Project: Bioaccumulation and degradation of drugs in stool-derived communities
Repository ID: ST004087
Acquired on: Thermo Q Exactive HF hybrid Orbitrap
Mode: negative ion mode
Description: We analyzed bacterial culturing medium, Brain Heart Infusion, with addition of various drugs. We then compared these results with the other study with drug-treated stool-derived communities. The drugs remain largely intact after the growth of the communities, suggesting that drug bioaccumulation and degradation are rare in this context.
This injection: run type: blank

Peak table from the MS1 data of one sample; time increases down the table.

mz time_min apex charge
497.168 1.94 1.0e5 -
148.918 1.94 4.5e4 -
429.037 1.94 2.4e4 -
263.014 1.94 2.3e4 -
233.936 1.94 2.2e4 -
329.025 1.94 2.2e4 -
116.920 1.94 2.2e4 -
125.005 1.94 5.1e4 -
128.009 1.94 4.7e4 -
283.002 1.94 3.0e4 -
248.582 1.94 2.9e4 -
141.985 1.94 2.1e4 -
90.987 1.94 8.5e4 -
240.104 1.94 3.2e4 -
223.000 1.94 2.8e4 -
351.028 1.94 2.7e4 -
78.958 1.94 2.5e4 -
305.006 1.94 2.5e4 -
102.933 1.94 2.5e4 -
127.003 1.94 2.4e4 -
253.075 1.94 2.2e4 -
157.086 1.94 2.2e4 -
397.014 1.94 2.0e4 -
190.993 1.94 2.0e4 -
100.003 1.95 8.4e4 -
342.835 1.95 2.7e4 -
393.019 1.95 2.3e4 -
120.990 1.95 2.3e4 -
335.015 1.95 2.2e4 -
265.031 1.95 2.2e4 -
277.012 1.95 2.1e4 -
72.992 1.96 1.0e5 -
311.016 1.96 4.0e4 -
401.042 1.96 3.4e4 -
235.020 1.96 3.0e4 -
317.043 1.96 2.9e4 -
130.114 1.96 2.6e4 -
126.019 1.96 2.4e4 -
407.035 1.96 2.3e4 -
226.978 1.96 2.2e5 -
137.024 1.96 6.6e4 -
367.004 1.96 3.2e4 -
295.021 1.96 2.9e4 -
115.003 1.96 2.9e4 -
207.139 1.96 2.8e4 -
164.016 1.96 2.8e4 -
315.010 1.96 2.7e4 -
188.984 1.96 2.2e4 -
210.931 1.96 2.0e4 -
385.845 1.97 5.3e4 -
185.081 1.97 3.6e4 -
221.004 1.97 3.3e4 -
251.059 1.97 2.7e4 -
193.009 1.97 2.7e4 -
134.914 1.97 2.3e4 -
124.040 1.97 9.8e4 -
287.014 1.97 3.2e4 -
379.023 1.97 3.1e4 -
211.000 1.97 2.9e4 -
74.024 1.97 2.1e4 -
175.981 1.98 1.0e5 -
285.031 1.98 7.9e4 -
124.983 1.98 2.6e4 -
185.006 1.98 2.2e4 -
401.025 1.98 2.0e4 -
263.015 1.98 2.0e4 -
340.836 1.98 2.1e5 -
128.009 1.98 4.3e4 -
502.761 1.98 2.9e4 -
210.969 1.98 2.9e4 -
361.012 1.98 2.5e4 -
264.947 1.99 7.3e4 -
385.173 1.99 4.1e4 -
130.114 1.99 2.8e4 -
447.028 1.99 2.7e4 -
105.018 1.99 2.5e4 -
488.766 1.99 2.3e4 -
126.030 1.99 2.3e4 -
349.030 1.99 2.1e4 -
357.000 1.99 2.0e4 -
223.908 1.99 3.6e4 -
135.044 1.99 2.3e4 -
297.019 1.99 2.1e4 -
192.932 2.00 4.0e4 -
153.899 2.00 3.9e4 -
61.996 2.00 3.8e4 -
162.876 2.00 3.2e4 -
116.920 2.00 2.9e4 -
331.933 2.00 2.4e4 -
445.032 2.00 2.0e4 -
61.979 2.00 2.0e4 -
255.822 2.00 5.8e4 -
114.933 2.00 4.0e4 -
327.859 2.00 3.6e4 -
379.040 2.00 2.6e4 -
482.789 2.00 2.4e4 -
186.933 2.00 2.2e4 -
103.976 2.00 2.9e4 -
267.874 2.00 2.6e4 -
321.904 2.01 2.9e4 -
343.021 2.01 2.7e4 -
238.870 2.01 2.4e4 -
168.875 2.01 2.2e4 -
279.008 2.01 2.6e4 -
137.024 2.02 7.2e4 -
238.915 2.02 4.4e4 -
61.978 2.02 4.4e4 -
514.285 2.02 3.9e4 -
240.871 2.02 3.4e4 -
187.018 2.02 3.0e4 -
321.872 2.02 2.9e4 -
297.037 2.02 2.6e4 -
68.984 2.02 2.6e4 -
130.874 2.02 2.4e4 -
368.781 2.02 2.4e4 -
242.900 2.02 2.0e4 -
327.010 2.02 2.0e4 -
78.958 2.02 3.3e4 -
110.024 2.02 3.2e4 -
140.035 2.02 3.1e4 -
187.928 2.02 2.9e4 -
335.014 2.02 2.8e4 -
256.921 2.02 2.8e4 -
155.012 2.02 2.8e4 -
84.990 2.02 2.5e4 -
145.007 2.02 2.3e4 -
126.030 2.02 2.1e4 -
145.014 2.02 2.0e4 -
371.157 2.03 4.4e4 -
234.034 2.03 3.3e4 -
193.099 2.03 2.9e4 -
333.001 2.03 2.4e4 -
165.000 2.03 2.3e4 -
207.139 2.03 2.2e4 -
119.024 2.03 2.1e4 -
358.846 2.03 4.6e4 -
417.037 2.03 2.4e4 -
191.928 2.04 4.1e4 -
264.882 2.04 3.4e4 -
192.023 2.04 2.9e4 -
148.942 2.04 2.2e4 -
385.031 2.04 3.2e4 -
196.894 2.05 9.2e4 -
119.016 2.05 4.7e4 -
151.039 2.05 2.5e4 -
250.145 2.05 2.2e4 -
128.009 2.05 3.7e4 -
143.034 2.05 3.1e4 -
113.006 2.06 1.9e5 -
317.083 2.06 2.7e4 -
415.021 2.06 2.7e4 -
164.067 2.06 2.3e4 -
451.040 2.06 2.1e4 -
129.975 2.06 6.1e4 -
199.886 2.06 5.3e4 -
249.095 2.06 3.1e4 -
166.050 2.06 3.1e4 -
276.992 2.06 2.7e4 -
311.016 2.06 2.4e4 -
196.947 2.06 2.4e4 -
146.965 2.07 2.2e5 -
364.872 2.07 3.7e4 -
123.901 2.07 3.3e4 -
254.990 2.07 3.2e4 -
145.086 2.07 3.0e4 -
130.114 2.07 2.6e4 -
297.153 2.07 2.3e4 -
265.030 2.07 2.2e4 -
319.021 2.07 2.1e4 -
427.041 2.07 2.0e4 -
113.007 2.07 2.0e5 -
404.846 2.07 3.5e4 -
168.886 2.07 3.0e4 -
359.016 2.07 2.6e4 -
115.003 2.07 2.5e4 -
164.016 2.07 2.2e4 -
109.029 2.08 3.4e4 -
401.042 2.08 2.8e4 -
335.014 2.08 2.3e4 -
149.994 2.08 2.3e4 -
190.977 2.08 5.2e4 -
445.032 2.08 2.5e4 -
137.024 2.09 6.9e4 -
112.040 2.09 2.0e4 -
197.963 2.09 1.8e5 -
357.141 2.09 6.4e4 -
187.002 2.09 2.1e4 -
112.991 2.09 3.1e4 -
367.040 2.09 2.5e4 -
188.941 2.09 2.4e4 -
159.102 2.09 2.4e4 -
181.899 2.09 2.4e4 -
101.980 2.09 2.1e4 -
326.903 2.10 8.9e4 -
189.040 2.10 7.1e4 -
159.029 2.10 4.9e4 -
315.010 2.10 3.6e4 -
279.009 2.10 2.9e4 -
126.019 2.10 2.8e4 -
164.035 2.11 3.8e4 -
128.009 2.11 3.6e4 -
124.954 2.11 3.4e4 -
233.936 2.11 2.9e4 -
267.874 2.11 2.9e4 -
109.040 2.11 2.6e4 -
254.990 2.11 2.6e4 -
157.025 2.11 2.4e4 -
157.086 2.11 2.3e4 -
188.912 2.11 2.2e4 -
165.022 2.11 1.6e5 -
77.003 2.11 3.4e4 -
331.932 2.11 3.3e4 -
409.824 2.11 2.6e4 -
199.097 2.11 2.5e4 -
384.846 2.12 6.6e4 -
316.874 2.12 5.4e4 -
186.933 2.12 2.0e4 -
223.000 2.12 2.7e4 -
119.024 2.12 2.5e4 -
502.761 2.13 2.9e4 -
171.102 2.13 2.5e4 -
361.012 2.13 2.3e4 -
162.802 2.13 4.4e4 -
104.953 2.13 4.4e4 -
274.996 2.13 2.6e4 -
173.022 2.13 2.5e4 -
237.871 2.13 2.2e4 -
145.007 2.13 2.1e4 -
338.840 2.14 5.1e4 -
375.845 2.14 4.4e4 -
196.921 2.14 3.4e4 -
381.019 2.14 2.6e4 -
414.768 2.14 2.5e4 -
186.077 2.14 2.3e4 -
102.933 2.14 2.0e4 -
139.998 2.14 3.9e4 -
247.082 2.14 3.8e4 -
85.003 2.14 2.7e4 -
151.039 2.14 2.4e4 -
401.025 2.14 2.4e4 -
395.034 2.14 2.4e4 -
172.957 2.15 8.0e4 -
137.986 2.15 6.7e4 -
327.859 2.15 3.4e4 -
135.006 2.15 2.6e4 -
317.023 2.15 2.3e4 -
251.021 2.15 5.1e4 -
424.797 2.15 4.6e4 -
98.906 2.15 4.0e4 -
210.931 2.15 3.8e4 -
390.837 2.15 3.4e4 -
178.883 2.15 3.0e4 -
235.953 2.15 2.9e4 -
267.874 2.15 2.5e4 -
126.030 2.15 2.4e4 -
102.956 2.16 1.1e5 -
286.951 2.16 8.4e4 -
210.969 2.16 4.4e4 -
218.963 2.16 4.2e4 -
146.972 2.16 3.2e4 -
308.998 2.16 3.1e4 -
400.792 2.16 3.0e4 -
332.849 2.16 2.8e4 -
189.853 2.16 2.5e4 -
276.992 2.16 2.1e4 -
128.959 2.16 2.1e5 -
385.874 2.16 8.4e4 -
190.978 2.16 3.3e4 -
253.031 2.16 3.0e4 -
263.014 2.16 2.5e4 -
429.037 2.16 2.3e4 -
163.014 2.16 2.1e4 -
398.794 2.16 7.3e4 -
178.904 2.16 5.7e4 -
157.086 2.16 2.5e4 -
394.891 2.16 2.4e4 -
232.925 2.16 2.2e4 -
273.891 2.17 5.8e4 -
208.973 2.17 4.5e4 -
274.890 2.17 4.4e4 -
342.877 2.17 3.9e4 -
173.045 2.17 3.4e4 -
128.009 2.17 2.7e4 -
187.928 2.17 2.2e4 -
257.919 2.17 2.0e4 -
408.823 2.17 1.1e5 -
208.934 2.17 1.0e5 -
142.981 2.17 6.8e4 -
232.879 2.17 5.6e4 -
272.883 2.17 5.5e4 -
341.836 2.17 5.1e4 -
415.021 2.17 3.0e4 -
219.008 2.17 2.8e4 -
445.032 2.17 2.6e4 -
118.022 2.17 2.3e4 -
187.018 2.17 2.2e4 -
235.020 2.17 2.2e4 -
376.813 2.18 2.0e5 1
197.889 2.18 1.7e5 -
262.854 2.18 5.8e4 -
190.879 2.18 4.4e4 -
342.836 2.18 2.7e4 -
330.807 2.19 1.3e5 -
248.887 2.19 1.3e5 -
339.838 2.19 1.0e5 -
173.003 2.19 9.1e4 -
186.865 2.19 6.3e4 -
250.884 2.19 5.5e4 -
122.975 2.19 3.9e4 -
215.033 2.19 3.7e4 -
155.874 2.19 3.6e4 -
68.984 2.19 2.8e4 -
165.074 2.19 8.8e4 -
325.862 2.19 8.1e4 -
187.813 2.19 7.4e4 -
332.804 2.19 6.2e4 -
322.775 2.19 4.9e4 -
183.848 2.19 4.1e4 -
240.871 2.19 3.4e4 -
220.853 2.20 1.1e5 -
319.827 2.20 1.1e5 -
368.781 2.20 7.8e4 -
187.906 2.20 5.9e4 -
242.852 2.20 5.6e4 -
236.863 2.20 5.2e4 -
299.866 2.21 2.1e5 -
110.898 2.21 1.8e5 -
261.892 2.21 1.7e5 -
265.851 2.21 1.7e5 -
267.848 2.21 1.2e5 -
220.797 2.21 1.2e5 -
130.995 2.21 9.6e4 -
366.783 2.21 7.6e4 -
108.901 2.22 2.2e5 -
260.816 2.22 2.0e5 -
215.868 2.22 1.6e5 -
128.998 2.22 1.6e5 -
199.752 2.22 1.5e5 -
263.889 2.22 1.2e5 -
70.945 2.22 1.2e5 -
119.946 2.22 1.2e5 -
153.868 2.22 1.1e5 -
225.026 2.22 1.0e5 -
72.942 2.22 9.5e4 -
296.744 2.22 9.1e4 -
63.955 2.22 6.7e4 -
192.066 2.22 6.2e4 -
150.001 2.22 6.0e4 -
160.270 2.22 4.5e4 -
164.875 2.22 2.2e5 -
181.837 2.22 2.1e5 -
159.845 2.22 2.0e5 -
209.833 2.22 1.9e5 -
221.902 2.22 1.8e5 -
179.840 2.22 1.8e5 -
288.712 2.22 1.6e5 -
203.799 2.22 1.6e5 -
96.921 2.22 1.3e5 -
213.879 2.22 1.1e5 -
348.668 2.22 1.1e5 -
306.773 2.22 1.0e5 -
150.886 2.22 1.0e5 -
154.927 2.22 1.0e5 -
223.029 2.22 9.7e4 -
344.674 2.22 9.4e4 -
64.454 2.22 7.7e4 -
222.842 2.22 7.6e4 -
121.943 2.22 5.1e4 -
201.124 2.22 5.1e4 -
215.009 2.22 5.1e4 -
318.830 2.22 5.0e4 -
125.872 2.23 1.6e5 -
346.671 2.23 1.4e5 -
290.709 2.23 1.1e5 -
229.155 2.23 1.0e5 -
301.863 2.23 9.5e4 -
217.865 2.23 8.3e4 -
174.839 2.23 7.4e4 -
63.956 2.23 7.0e4 -
184.876 2.23 5.9e4 -
80.974 2.23 5.7e4 -
223.900 2.23 5.4e4 -
163.424 2.23 4.4e4 -
164.796 2.24 2.1e5 -
164.872 2.24 1.5e5 -
298.741 2.24 1.1e5 -
199.854 2.24 9.7e4 -
218.800 2.24 8.5e4 -
187.108 2.24 7.4e4 -
64.455 2.24 7.4e4 -
224.839 2.24 6.9e4 -
130.874 2.24 6.4e4 -
299.016 2.24 4.6e4 -
82.971 2.24 4.6e4 -
308.769 2.24 1.1e5 -
124.040 2.24 1.1e5 -
322.775 2.24 9.6e4 -
316.801 2.24 9.0e4 -
136.894 2.24 7.3e4 -
124.885 2.24 6.6e4 -
